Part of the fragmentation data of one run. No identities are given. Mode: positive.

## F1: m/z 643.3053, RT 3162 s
Peak  m/z  INTENSITY
1  267.1775  0.321
2  268.2763  0.159
3  269.3010  0.166
4  285.2544  0.065
5  340.0136  0.071
6  341.2886  0.121
7  342.1010  0.137
8  359.3468  0.111
9  625.1215  0.063
10  626.2761  1.000

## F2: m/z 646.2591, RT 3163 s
Peak  m/z  INTENSITY
1  161.1205  0.127
2  191.1940  0.207
3  271.1643  0.142
4  319.9786  0.122
5  342.2991  0.473
6  360.4274  0.422
7  361.3364  0.365
8  362.3336  0.202
9  364.3170  0.633
10  601.7407  0.132
11  610.7216  0.171
12  627.7919  0.224
13  628.7009  1.000
14  629.6329  0.459

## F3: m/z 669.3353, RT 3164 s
Peak  m/z  INTENSITY
1  523.4686  0.143
2  544.5278  0.101
3  545.4928  1.000
4  651.7104  0.045

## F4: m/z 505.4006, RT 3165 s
Peak  m/z  INTENSITY
1  248.3141  0.093
2  379.3784  0.048
3  428.0884  0.050
4  445.3085  0.078
5  447.3978  0.106
6  449.4953  0.075
7  459.4842  0.114
8  469.5413  0.091
9  475.5537  0.059
10  477.7656  0.051
11  486.6619  0.083
12  487.5609  1.000
13  488.5354  0.142
14  497.5129  0.062

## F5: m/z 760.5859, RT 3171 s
Peak  m/z  INTENSITY
1  183.9831  1.000
2  575.5560  0.122
3  619.5826  0.172

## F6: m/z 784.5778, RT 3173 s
Peak  m/z  INTENSITY
1  184.0210  1.000
2  184.9859  0.231
3  186.0016  0.043
4  262.0403  0.043
5  643.6539  0.167
6  725.6520  0.032

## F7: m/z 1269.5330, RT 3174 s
Peak  m/z  INTENSITY
1  654.9047  0.361
2  664.5466  0.499
3  665.2963  0.153
4  749.8470  0.327
5  754.8651  0.178
6  866.6437  0.331
7  978.9139  1.000
8  1028.8833  0.116
9  1041.8025  0.365
10  1150.3115  0.122
11  1154.9324  0.179
12  1168.2987  0.126
13  1174.9851  0.195
14  1196.8942  0.162

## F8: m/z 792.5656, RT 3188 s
Peak  m/z  INTENSITY
1  146.9823  0.058
2  184.0739  0.574
3  185.0776  0.048
4  587.5055  0.031
5  605.5516  0.129
6  606.5547  0.176
7  607.5584  1.000
8  609.4869  0.118
9  651.5284  0.043
10  694.4762  0.033
11  733.4799  0.067

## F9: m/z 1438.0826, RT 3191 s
Peak  m/z  INTENSITY
1  705.7629  0.162
2  706.6777  0.763
3  720.6935  0.097
4  732.6432  1.000
5  733.6672  0.108
6  746.6736  0.127
7  889.7130  0.045
8  915.7202  0.264
9  916.7463  0.090
10  1379.2355  0.047

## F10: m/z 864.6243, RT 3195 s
Peak  m/z  INTENSITY
1  679.6676  0.593
2  732.6401  0.189
3  733.6268  1.000
4  806.7524  0.200
5  846.7253  0.030

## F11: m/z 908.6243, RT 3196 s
Peak  m/z  INTENSITY
1  343.2517  0.349
2  389.1744  0.390
3  521.5203  0.257
4  523.5903  0.288
5  649.6384  0.289
6  706.6466  0.839
7  707.7501  1.000
8  754.7536  0.306
9  848.5801  0.805
10  849.7917  0.298
11  850.6100  0.394
12  871.1040  0.332
13  891.1140  0.291
14  892.1645  0.322

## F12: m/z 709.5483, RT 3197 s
Peak  m/z  INTENSITY
1  184.0738  1.000
2  185.0773  0.354
3  186.0781  0.289
4  187.0820  0.036

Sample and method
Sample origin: Homo sapiens
Instrument: LTQ Orbitrap Velos
Method: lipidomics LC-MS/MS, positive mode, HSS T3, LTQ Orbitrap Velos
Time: 48 h
Treatment: icMERS-CoV infection
Material: primary lung fibroblasts
Data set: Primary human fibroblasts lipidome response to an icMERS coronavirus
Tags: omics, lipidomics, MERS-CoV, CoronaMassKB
